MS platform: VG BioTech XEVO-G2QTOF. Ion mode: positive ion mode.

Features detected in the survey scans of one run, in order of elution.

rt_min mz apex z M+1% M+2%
12.85 284.904 1.3e2 - - -
12.85 125.961 1.1e2 - - -
12.86 125.964 2.6e2 - - -
12.86 127.972 1.9e2 - - -
12.86 196.993 1.5e2 - - -
12.86 231.948 1.1e2 - - -
12.87 190.955 1.5e2 - - -
12.87 124.957 1.5e2 - - -
12.87 149.927 1.1e2 - - -
12.88 224.992 2.6e2 - - -
12.88 158.003 2.3e2 - - -
12.88 242.978 2.1e2 - - -
12.88 144.984 2.1e2 - - -
12.88 140.950 2.1e2 - - -
12.88 148.057 1.4e2 - - -
12.88 153.011 1.2e2 - - -
12.88 181.981 2.6e2 - - -
12.88 166.992 1.2e2 - - -
12.89 186.958 1.7e2 - - -
12.89 176.952 3.0e2 - - -
12.89 128.968 1.4e2 - - -
12.90 125.968 1.5e2 - - -
12.90 178.951 1.2e2 - - -
12.91 250.912 1.5e2 - - -
12.91 199.977 3.2e2 - - -
12.91 160.984 2.3e2 2 25 -
12.91 201.973 1.3e2 - - -
12.91 249.915 3.0e2 - - -
12.91 356.840 2.1e2 - - -
12.91 147.931 2.1e2 - - -
12.92 413.742 1.6e2 - - -
12.92 313.817 1.6e2 - - -
12.92 197.000 1.4e2 - - -
12.92 258.885 3.2e2 - - -
12.92 354.847 2.9e2 - - -
12.92 353.839 2.1e2 - - -
12.92 249.908 1.7e2 - - -
12.92 242.880 1.5e2 - - -
12.92 161.982 1.1e2 - - -
12.92 153.009 1.1e2 - - -
12.93 253.911 2.8e2 - - -
12.93 144.979 1.9e2 - - -
12.93 178.994 1.4e2 - - -
12.93 151.981 1.2e2 - - -
12.93 140.953 3.0e2 - - -
12.93 149.931 1.5e2 - - -
12.93 159.983 1.3e2 - - -
12.94 144.983 3.5e2 - - -
12.94 341.810 2.8e2 - - -
12.94 98.510 1.4e2 - - -
12.94 302.878 1.4e2 - - -
12.94 239.887 1.3e2 - - -
12.94 274.861 2.2e2 - - -
12.94 146.981 1.9e2 - - -
12.94 125.964 1.6e2 - - -
12.94 127.972 1.4e2 - - -
12.97 111.523 2.6e2 - - -
12.97 124.957 1.7e2 - - -
12.97 138.996 1.5e2 - - -
12.98 183.989 2.9e2 - - -
12.98 109.022 2.5e2 - - -
12.98 190.958 2.3e2 - - -
12.98 242.981 1.7e2 - - -
12.98 140.949 1.7e2 - - -
12.98 130.007 1.5e2 - - -
12.99 90.006 2.0e2 - - -
12.99 196.995 1.3e2 - - -
12.99 170.982 1.1e2 - - -
13.00 140.997 1.9e2 - - -
13.00 127.969 1.6e2 - - -
13.00 183.962 1.5e2 - - -
13.00 188.956 1.3e2 - - -
13.01 98.512 3.4e2 - - -
13.01 188.960 1.6e2 - - -
13.01 219.930 1.3e2 - - -
13.01 153.014 1.2e2 - - -
13.01 117.957 1.2e2 - - -
13.03 181.977 2.3e2 - - -
13.03 170.965 1.1e2 - - -
13.03 201.954 1.0e2 - - -
13.04 169.963 3.0e2 - - -
13.04 158.001 1.9e2 - - -
13.04 187.963 1.2e2 - - -
13.04 138.479 1.1e2 - - -
13.04 300.892 1.1e2 - - -
13.05 111.983 2.3e2 - - -
13.06 96.961 2.2e2 - - -
13.07 140.992 2.2e2 - - -
13.07 193.928 2.0e2 - - -
13.07 147.970 1.9e2 - - -
13.07 115.965 1.7e2 - - -
13.07 303.889 1.4e2 - - -
13.10 128.970 2.6e2 - - -
13.10 158.007 1.2e2 - - -
13.10 145.957 1.1e2 - - -
13.13 242.889 1.1e2 - - -
13.14 180.990 2.4e2 - - -
13.14 149.988 1.5e2 - - -
13.14 130.009 1.2e2 - - -
13.15 182.958 3.0e2 - - -
